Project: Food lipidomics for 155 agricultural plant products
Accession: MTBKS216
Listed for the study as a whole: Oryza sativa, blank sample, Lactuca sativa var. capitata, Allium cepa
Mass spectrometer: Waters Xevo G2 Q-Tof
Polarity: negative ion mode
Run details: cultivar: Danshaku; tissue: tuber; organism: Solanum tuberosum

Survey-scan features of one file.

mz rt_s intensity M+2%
136.857 808 1.5e2 -
106.040 808 1.1e2 -
141.869 808 2.9e2 -
324.714 808 1.8e2 -
107.027 808 1.2e2 -
320.715 809 3.4e2 -
210.946 809 2.6e2 -
197.811 809 2.5e2 -
276.742 809 3.7e2 -
102.949 809 1.2e2 -
146.960 809 1.0e2 -
134.038 809 1.3e2 -
203.935 809 1.0e2 -
322.718 809 3.2e2 -
137.009 809 1.6e2 -
136.865 810 3.2e2 -
318.722 811 1.0e2 -
168.888 811 2.4e2 -
322.714 811 2.8e2 -
320.720 811 2.7e2 -
221.839 811 2.4e2 -
169.879 811 1.2e2 -
162.842 813 2.9e2 -
195.908 813 1.2e2 -
160.840 813 3.0e2 -
144.881 813 2.5e2 -
141.870 813 2.1e2 -
146.964 813 1.1e2 -
299.001 813 1.4e2 -
187.860 814 2.7e2 -
230.766 814 1.1e2 -
166.905 814 1.0e2 -
174.957 814 2.3e2 -
232.771 814 1.5e2 -
189.859 814 4.2e2 -
276.742 814 2.9e2 -
148.051 814 2.5e2 -
221.842 815 2.3e2 -
189.863 815 1.9e2 -
210.946 815 2.9e2 -
180.925 815 4.5e2 -
243.901 815 1.1e2 -
219.846 815 4.3e2 -
163.904 815 1.1e2 -
109.044 816 4.5e2 -
168.888 816 2.9e2 -
106.039 816 1.5e2 -
162.838 816 2.2e2 -
141.868 816 2.0e2 -
187.863 816 2.9e2 -
276.737 816 1.9e2 -
210.948 817 3.5e2 -
132.872 817 3.6e2 -
206.969 817 1.6e2 -
122.034 817 1.5e2 -
102.949 817 1.5e2 -
144.881 818 1.9e2 -
214.879 818 2.0e2 -
341.051 818 2.3e2 -
243.902 819 1.3e2 -
148.053 819 2.0e2 -
136.868 819 1.3e2 -
219.836 819 2.5e2 -
230.764 819 1.9e2 -
162.837 819 1.9e2 -
168.886 820 3.8e2 -
187.860 820 3.7e2 -
322.717 820 3.1e2 -
206.976 820 2.4e2 -
182.921 820 3.9e2 -
195.813 820 2.4e2 -
146.964 820 1.7e2 -
318.715 820 1.2e2 -
180.923 820 3.9e2 -
143.867 820 3.1e2 -
195.808 821 1.5e2 -
168.904 821 2.2e2 -
216.877 821 1.5e2 -
320.717 821 2.4e2 -
182.839 821 1.3e2 -
180.926 821 4.2e2 -
221.840 822 4.2e2 -
122.895 822 3.5e2 -
187.863 822 4.1e2 -
142.883 822 2.8e2 -
210.947 822 2.6e2 -
134.036 822 3.7e2 -
144.024 822 2.2e2 -
276.743 822 2.0e2 -
278.740 823 3.0e2 -
214.884 823 1.9e2 -
107.023 823 1.6e2 -
197.805 824 3.9e2 -
210.951 824 3.8e2 -
178.970 824 2.0e2 -
261.889 825 2.3e2 -
123.055 825 1.1e2 -
320.715 825 2.4e2 -
232.767 825 1.8e2 -
195.809 825 2.8e2 -
